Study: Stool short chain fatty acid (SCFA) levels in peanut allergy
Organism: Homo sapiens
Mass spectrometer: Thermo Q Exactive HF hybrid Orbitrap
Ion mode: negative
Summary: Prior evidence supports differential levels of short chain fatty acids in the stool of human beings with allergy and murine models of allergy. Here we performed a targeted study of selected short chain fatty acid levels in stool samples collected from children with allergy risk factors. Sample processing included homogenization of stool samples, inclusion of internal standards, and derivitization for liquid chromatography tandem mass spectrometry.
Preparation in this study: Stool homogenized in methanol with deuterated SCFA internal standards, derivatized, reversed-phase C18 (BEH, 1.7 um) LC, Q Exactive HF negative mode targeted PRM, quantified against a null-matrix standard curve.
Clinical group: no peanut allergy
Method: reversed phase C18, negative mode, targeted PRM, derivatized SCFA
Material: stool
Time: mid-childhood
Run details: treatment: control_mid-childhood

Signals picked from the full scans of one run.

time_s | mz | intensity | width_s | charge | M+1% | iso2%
258 | 237.9074 | 8.9e3 | 2 | - | - | -
258 | 189.8883 | 8.2e3 | 1 | - | - | -
258 | 237.8973 | 1.4e4 | 10 | - | - | -
258 | 214.1072 | 9.4e3 | 5 | - | - | -
258 | 282.9365 | 8.5e3 | 2 | - | - | -
258 | 249.9346 | 1.3e4 | 49 | - | - | -
258 | 171.8309 | 1.3e4 | 2 | - | - | -
258 | 250.9646 | 7.8e3 | 4 | - | - | -
258 | 154.0136 | 7.4e3 | 8 | - | - | -
258 | 295.9053 | 1.3e4 | 31 | - | - | -
258 | 353.8566 | 9.7e3 | 5 | - | - | -
258 | 206.8398 | 8.6e3 | 6 | - | - | -
258 | 273.8846 | 7.5e3 | 2 | - | - | -
258 | 279.9019 | 7.4e3 | 3 | - | - | -
259 | 208.8367 | 9.9e3 | 17 | - | - | -
259 | 168.9472 | 9.1e3 | 2 | - | - | -
259 | 346.8670 | 8.0e3 | 3 | - | - | -
259 | 333.8775 | 7.1e3 | 3 | - | - | -
259 | 169.9067 | 9.1e3 | 7 | - | - | -
259 | 294.8852 | 9.1e3 | 6 | - | - | -
259 | 369.9219 | 8.7e3 | 3 | - | - | -
259 | 363.8696 | 1.7e4 | 42 | - | - | -
259 | 321.9116 | 8.0e3 | 2 | - | - | -
259 | 268.8684 | 7.6e3 | 5 | - | - | -
259 | 210.9495 | 1.3e4 | 26 | - | - | -
259 | 173.1176 | 7.9e3 | 6 | - | - | -
259 | 353.8567 | 7.6e3 | 2 | - | - | -
260 | 320.9037 | 1.9e4 | 57 | - | - | -
260 | 335.8965 | 9.3e3 | 4 | - | - | -
260 | 200.9858 | 9.2e3 | 85 | - | - | -
260 | 191.9303 | 8.9e3 | 3 | - | - | -
260 | 323.9093 | 8.7e3 | 5 | - | - | -
260 | 189.8883 | 7.7e3 | 3 | - | - | -
260 | 201.9319 | 7.3e3 | 2 | - | - | -
260 | 200.1286 | 7.0e3 | 2 | - | - | -
260 | 438.8739 | 6.5e3 | 2 | - | - | -
260 | 171.8312 | 1.6e4 | 3 | - | - | -
260 | 343.8937 | 1.1e4 | 17 | - | - | -
260 | 296.8903 | 9.4e3 | 11 | - | - | -
260 | 345.8940 | 8.1e3 | 3 | - | - | -
260 | 312.8583 | 7.9e3 | 7 | - | - | -
260 | 207.0506 | 7.5e3 | 3 | - | - | -
260 | 176.8999 | 6.9e3 | 2 | - | - | -
260 | 237.9243 | 8.7e3 | 53 | - | - | -
260 | 365.8492 | 8.5e3 | 2 | - | - | -
260 | 373.9054 | 7.4e3 | 7 | - | - | -
260 | 238.8897 | 1.1e4 | 45 | - | - | -
260 | 356.9241 | 6.8e3 | 2 | - | - | -
261 | 186.9386 | 9.4e3 | 8 | - | - | -
261 | 367.9066 | 8.9e3 | 11 | - | - | -
261 | 255.9509 | 8.1e3 | 1 | - | - | -
261 | 353.8563 | 1.2e4 | 1 | - | - | -
261 | 433.8369 | 7.7e3 | 4 | - | - | -
261 | 244.9002 | 6.3e3 | 1 | - | - | -
262 | 319.9837 | 1.4e4 | 30 | - | - | -
262 | 208.9828 | 9.5e3 | 20 | - | - | -
262 | 194.9266 | 8.2e3 | 13 | - | - | -
262 | 327.8596 | 7.8e3 | 10 | - | - | -
262 | 436.8772 | 7.0e3 | 2 | - | - | -
262 | 244.1541 | 6.9e3 | 2 | - | - | -
262 | 171.9404 | 6.2e3 | 3 | - | - | -
262 | 204.8923 | 1.3e4 | 37 | - | - | -
262 | 259.0137 | 1.2e4 | 38 | - | - | -
262 | 200.1287 | 8.0e3 | 6 | - | - | -
262 | 369.8439 | 7.3e3 | 9 | - | - | -
262 | 168.9477 | 9.3e3 | 4 | - | - | -
262 | 206.8399 | 8.9e3 | 7 | - | - | -
262 | 201.9318 | 8.8e3 | 10 | - | - | -
262 | 218.9340 | 8.0e3 | 3 | - | - | -
262 | 200.8802 | 7.5e3 | 2 | - | - | -
262 | 272.8804 | 7.1e3 | 4 | - | - | -
263 | 154.8975 | 1.9e4 | 153 | - | - | -
263 | 171.0267 | 1.6e4 | 42 | - | - | -
263 | 180.9297 | 1.3e4 | 20 | - | - | -
263 | 187.0137 | 1.2e4 | 46 | - | - | -
263 | 332.9321 | 8.5e3 | 6 | - | - | -
263 | 250.9647 | 8.3e3 | 5 | - | - | -
263 | 345.8940 | 7.2e3 | 2 | - | - | -
263 | 196.9462 | 1.8e4 | 97 | - | - | -
263 | 215.9261 | 1.8e4 | 64 | - | - | -
263 | 255.0332 | 1.0e4 | 55 | - | - | -
263 | 213.8967 | 8.9e3 | 5 | - | - | -
263 | 321.9117 | 8.7e3 | 17 | - | - | -
263 | 192.8898 | 7.4e3 | 2 | - | - | -
263 | 288.9533 | 7.0e3 | 4 | - | - | -
264 | 199.0582 | 2.2e4 | 53 | - | - | -
264 | 290.9032 | 1.2e4 | 69 | - | - | -
264 | 200.9400 | 1.0e4 | 54 | - | - | -
264 | 482.8120 | 8.3e3 | 3 | - | - | -
264 | 364.1565 | 2.0e4 | 3 | - | - | -
264 | 196.9434 | 1.3e4 | 99 | - | - | -
264 | 168.9473 | 9.3e3 | 2 | - | - | -
264 | 186.1129 | 8.8e3 | 7 | - | - | -
264 | 171.1019 | 8.2e3 | 54 | - | - | -
264 | 172.9289 | 7.3e3 | 6 | - | - | -
264 | 172.9818 | 7.1e3 | 3 | - | - | -
264 | 183.0268 | 1.7e4 | 48 | - | - | -
264 | 168.8354 | 1.1e4 | 30 | - | - | -
264 | 393.8497 | 7.1e3 | 3 | - | - | -
264 | 365.8492 | 6.0e3 | 2 | - | - | -
264 | 207.8777 | 1.1e4 | 18 | - | - | -
264 | 353.8564 | 1.1e4 | 7 | - | - | -
265 | 265.0307 | 1.8e4 | 51 | - | - | -
265 | 171.8311 | 1.5e4 | 4 | - | - | -
265 | 386.8625 | 9.1e3 | 9 | - | - | -
265 | 346.8020 | 7.6e3 | 4 | - | - | -
265 | 314.8508 | 1.1e4 | 15 | - | - | -
265 | 357.8575 | 7.7e3 | 3 | - | - | -
265 | 334.8806 | 7.1e3 | 2 | - | - | -
265 | 237.8972 | 1.1e4 | 3 | - | - | -
265 | 200.9189 | 1.0e4 | 4 | - | - | -
265 | 331.1765 | 8.9e3 | 2 | - | - | -
265 | 354.8964 | 8.4e3 | 7 | - | - | -
265 | 244.8993 | 6.8e3 | 4 | - | - | -
266 | 216.8889 | 9.1e3 | 15 | - | - | -
266 | 345.9019 | 8.0e3 | 7 | - | - | -
266 | 268.9207 | 6.4e3 | 2 | - | - | -
266 | 160.9135 | 1.1e4 | 18 | - | - | -
266 | 308.8902 | 8.7e3 | 7 | - | - | -
266 | 298.8874 | 7.2e3 | 2 | - | - | -
266 | 250.9156 | 7.2e3 | 4 | - | - | -
266 | 274.9604 | 6.7e3 | 2 | - | - | -
266 | 235.8618 | 1.9e4 | 16 | - | - | -
266 | 190.0140 | 1.5e4 | 4 | - | - | -
266 | 171.8312 | 1.4e4 | 2 | - | - | -
266 | 256.8950 | 1.2e4 | 35 | - | - | -
266 | 180.9118 | 8.7e3 | 79 | - | - | -
266 | 187.0605 | 8.6e3 | 2 | - | - | -
266 | 226.8974 | 8.5e3 | 6 | - | - | -
266 | 168.9467 | 7.6e3 | 3 | - | - | -
266 | 192.8898 | 7.3e3 | 6 | - | - | -
267 | 429.8597 | 1.7e4 | 35 | - | - | -
267 | 266.8823 | 8.2e3 | 3 | - | - | -
267 | 433.8369 | 9.4e3 | 4 | - | - | -
267 | 223.9178 | 8.3e3 | 11 | - | - | -
267 | 369.9219 | 7.6e3 | 4 | - | - | -
267 | 154.0136 | 7.1e3 | 2 | - | - | -
267 | 173.1175 | 7.0e3 | 7 | - | - | -
267 | 310.8874 | 5.9e3 | 2 | - | - | -
267 | 186.9386 | 9.3e3 | 40 | - | - | -
267 | 172.8671 | 8.1e3 | 17 | - | - | -
267 | 294.8852 | 7.9e3 | 5 | - | - | -
267 | 220.9235 | 7.9e3 | 2 | - | - | -
267 | 175.0604 | 7.4e3 | 3 | - | - | -
267 | 284.8863 | 6.8e3 | 2 | - | - | -
267 | 362.9027 | 8.6e3 | 12 | - | - | -
267 | 225.0799 | 7.9e3 | 2 | - | - | -
267 | 195.9240 | 5.8e3 | 3 | - | - | -
268 | 272.8803 | 7.4e3 | 3 | - | - | -
268 | 254.8801 | 7.2e3 | 2 | - | - | -
268 | 221.8421 | 8.5e3 | 2 | - | - | -
268 | 358.8103 | 7.3e3 | 2 | - | - | -
268 | 391.8881 | 6.3e3 | 1 | - | - | -
268 | 244.9601 | 1.4e4 | 78 | - | - | -
268 | 219.9309 | 1.3e4 | 45 | - | - | -
268 | 292.8704 | 1.0e4 | 32 | - | - | -
268 | 168.9479 | 7.6e3 | 3 | - | - | -
268 | 183.9125 | 6.7e3 | 3 | - | - | -
268 | 186.8920 | 6.7e3 | 4 | - | - | -
268 | 171.8309 | 1.2e4 | 1 | - | - | -
268 | 207.9756 | 9.1e3 | 4 | - | - | -
269 | 264.9285 | 9.9e3 | 56 | - | - | -
269 | 274.9604 | 8.1e3 | 12 | - | - | -
269 | 354.8965 | 7.1e3 | 4 | - | - | -
269 | 282.9364 | 6.2e3 | 2 | - | - | -
269 | 267.9237 | 8.4e3 | 2 | - | - | -
269 | 288.9148 | 7.7e3 | 2 | - | - | -
269 | 176.8999 | 6.1e3 | 2 | - | - | -
269 | 166.9258 | 8.3e3 | 10 | - | - | -
270 | 198.8848 | 1.2e4 | 13 | - | - | -
270 | 237.8974 | 9.9e3 | 53 | - | - | -
270 | 224.8827 | 9.0e3 | 9 | - | - | -
270 | 201.0763 | 8.7e3 | 9 | - | - | -
270 | 191.9290 | 8.2e3 | 8 | - | - | -
270 | 255.9508 | 7.8e3 | 10 | - | - | -
270 | 189.8883 | 7.6e3 | 1 | - | - | -
270 | 284.8863 | 7.4e3 | 1 | - | - | -
270 | 171.8310 | 1.3e4 | 1 | - | - | -
270 | 401.9258 | 6.4e3 | 6 | - | - | -
270 | 345.8939 | 6.8e3 | 3 | - | - | -
270 | 246.9233 | 6.2e3 | 2 | - | - | -
270 | 282.8800 | 8.1e3 | 8 | - | - | -
270 | 438.8741 | 8.0e3 | 2 | - | - | -
270 | 391.8882 | 7.9e3 | 27 | - | - | -
270 | 186.8874 | 7.2e3 | 5 | - | - | -
270 | 384.8846 | 7.1e3 | 2 | - | - | -
270 | 168.9465 | 7.0e3 | 4 | - | - | -
270 | 342.8434 | 7.0e3 | 3 | - | - | -
270 | 317.8922 | 6.7e3 | 17 | - | - | -
271 | 286.9699 | 1.4e4 | 53 | - | - | -
271 | 290.8735 | 8.8e3 | 90 | - | - | -
271 | 225.0074 | 9.6e3 | 3 | - | - | -
271 | 369.9219 | 8.2e3 | 7 | - | - | -
271 | 289.0239 | 1.2e4 | 4 | - | - | -
271 | 180.9228 | 9.0e3 | 11 | - | - | -
271 | 210.9832 | 1.0e4 | 32 | - | - | -
271 | 276.9222 | 7.2e3 | 3 | - | - | -
271 | 180.0408 | 7.0e3 | 9 | - | - | -
271 | 236.7586 | 5.8e3 | 2 | - | - | -
271 | 288.9148 | 5.6e3 | 3 | - | - | -
